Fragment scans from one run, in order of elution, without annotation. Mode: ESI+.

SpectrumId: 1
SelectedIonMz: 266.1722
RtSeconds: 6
mz: [101.0596,115.0751,149.0223,150.0257,165.0009,206.0903,224.0243,224.9811,266.1709]
ab: [1,1,29,32,6,1,1,3,100]

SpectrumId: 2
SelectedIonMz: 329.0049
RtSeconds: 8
mz: [98.9819,174.9881,176.9843,246.9968,250.9936,252.9898,255.1076,262.9751]
ab: [100,42,22,4,18,34,5,8]

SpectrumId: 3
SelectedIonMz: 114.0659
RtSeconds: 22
mz: [69.0703,72.0463,86.0685,86.0755,96.0785,114.0636]
ab: [3,2,8,5,3,100]

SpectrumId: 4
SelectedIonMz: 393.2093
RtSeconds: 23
mz: [96.9223,112.8942,114.8926,136.9391,252.8556,276.8994,292.8743,294.8730,294.9277,393.2098]
ab: [2,11,13,5,4,2,3,19,6,100]

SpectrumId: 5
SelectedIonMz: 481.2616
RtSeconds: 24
mz: [136.9394,202.9686,218.9428,234.9163,284.9714,300.9462,316.9204,382.9495,398.9232,481.2598]
ab: [100,6,67,19,7,61,73,12,10,19]

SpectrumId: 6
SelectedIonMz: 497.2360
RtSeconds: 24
mz: [136.9394,218.9423,234.9165,300.9459,316.9199,332.8937,398.9222,414.8962,497.2356]
ab: [31,20,15,8,30,6,9,2,100]

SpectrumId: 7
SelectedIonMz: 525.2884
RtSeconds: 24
mz: [114.8913,136.9405,278.8987,278.9536,345.0408,360.9579,427.0441,427.1371,442.9036,525.2874]
ab: [7,6,17,8,7,22,8,7,11,100]

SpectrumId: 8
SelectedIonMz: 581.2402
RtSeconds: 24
mz: [136.9392,138.9376,218.9423,220.9414,300.9462,302.9451,316.9201,318.9185,482.9246,581.2410]
ab: [37,39,34,27,35,37,27,62,62,100]

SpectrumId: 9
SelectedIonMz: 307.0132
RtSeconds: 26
mz: [112.8946,166.9495,167.0840,188.0694,225.0311,230.0839,247.0604,289.1746,290.1685,307.0124]
ab: [2,5,1,1,2,1,1,1,1,100]

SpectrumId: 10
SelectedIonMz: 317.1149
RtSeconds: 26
mz: [136.9396,218.9427,234.9167,317.1149]
ab: [100,39,17,15]

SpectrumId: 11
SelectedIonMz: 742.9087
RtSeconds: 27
mz: [136.9393,218.9412,300.9445,316.9195,464.9519,480.9274,562.9304,578.9039,644.9319,742.9107]
ab: [17,19,46,36,29,33,54,32,26,100]

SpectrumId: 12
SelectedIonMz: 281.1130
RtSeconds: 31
mz: [91.0525,119.0482,149.0216,150.0258,151.0277,207.0993,221.1163,263.1625,263.1984,281.1149]
ab: [8,22,47,72,100,11,9,14,16,78]

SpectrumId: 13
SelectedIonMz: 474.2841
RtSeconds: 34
mz: [59.0623,88.0761,88.1119,119.0844,414.2068,415.2125,421.3338,432.2107,472.7475,474.2849]
ab: [11,3,77,4,49,7,7,9,4,100]

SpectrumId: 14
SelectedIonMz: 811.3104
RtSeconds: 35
mz: [414.2150,425.1360,811.3111]
ab: [27,100,14]

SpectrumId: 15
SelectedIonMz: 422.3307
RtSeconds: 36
mz: [293.2065,294.1899,303.1879,376.2610,377.2626]
ab: [3,3,5,12,100]

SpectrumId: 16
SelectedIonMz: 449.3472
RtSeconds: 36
mz: [74.0972,292.2023,376.2589,389.2119,413.3220,431.3145,449.3498]
ab: [19,1,11,1,1,1,100]

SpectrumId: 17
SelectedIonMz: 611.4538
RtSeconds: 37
mz: [219.1732,236.2031,375.0557,376.2596,555.0975,593.2905,611.4521]
ab: [32,2,2,47,2,2,100]

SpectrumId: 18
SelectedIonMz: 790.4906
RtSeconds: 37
mz: [414.2153,415.2189]
ab: [100,98]

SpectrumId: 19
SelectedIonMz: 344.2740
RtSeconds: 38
mz: [59.0621,85.0291,98.9846,174.9914,250.9999,285.2038,286.1436,309.2393,327.0073,327.0774]
ab: [26,44,22,17,15,17,16,12,37,100]

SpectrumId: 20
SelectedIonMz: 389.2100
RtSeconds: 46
mz: [175.0146,176.0178,177.0191,233.0824,276.0707,277.0721,332.1325,333.1354]
ab: [20,15,14,3,5,9,31,100]

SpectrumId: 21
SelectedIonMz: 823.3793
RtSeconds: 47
mz: [409.1751,437.1925,823.3784]
ab: [12,100,49]

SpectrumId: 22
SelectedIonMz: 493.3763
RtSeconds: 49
mz: [102.1274,331.1295,374.2433,377.0945,387.1924,395.1014,411.1845,433.1529,451.1633,493.3766]
ab: [21,14,13,10,10,12,7,9,39,100]

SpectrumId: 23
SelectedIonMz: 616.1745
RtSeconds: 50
mz: [230.2470,498.1489,557.1632,616.1772]
ab: [49,2,13,100]

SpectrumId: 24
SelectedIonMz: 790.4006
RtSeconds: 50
mz: [331.1305,387.1929,398.2389,399.2451,404.2195,414.2390,415.2255,616.1824,773.3853,790.4067]
ab: [25,100,15,12,23,6,5,7,18,23]

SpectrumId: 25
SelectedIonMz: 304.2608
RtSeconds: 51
mz: [121.1014,203.1423,219.1738,304.2625]
ab: [3,15,100,39]

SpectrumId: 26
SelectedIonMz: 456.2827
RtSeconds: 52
mz: [88.1125,127.0743,375.3294,385.3102,393.3346,403.3205,421.3308,439.2997,439.3427,456.2877]
ab: [51,4,11,18,4,25,26,6,21,100]

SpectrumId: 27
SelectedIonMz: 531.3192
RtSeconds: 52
mz: [59.0620,307.1839,387.1916,411.1978,475.1505,489.1204,513.3298,529.6176,531.3182]
ab: [9,1,2,1,1,2,1,1,100]

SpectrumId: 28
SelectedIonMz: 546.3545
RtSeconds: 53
mz: [74.0967,331.1326,387.1927,473.2678,486.1614,489.1302,490.1223,505.3186,529.3734,546.3531]
ab: [11,4,5,3,5,3,8,4,4,100]

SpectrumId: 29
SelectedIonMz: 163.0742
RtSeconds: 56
mz: [51.0258,53.0405,77.0396,105.0338,163.0754]
ab: [5,6,40,100,53]

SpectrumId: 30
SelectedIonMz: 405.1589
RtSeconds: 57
mz: [175.0150,227.0505,261.1094,293.0323,331.1328,332.1346,349.0955,387.3217,388.1967,405.1590]
ab: [29,7,6,34,10,36,100,8,75,57]

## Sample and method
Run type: pooled QC
Method: QTOF positive mode
Dataset: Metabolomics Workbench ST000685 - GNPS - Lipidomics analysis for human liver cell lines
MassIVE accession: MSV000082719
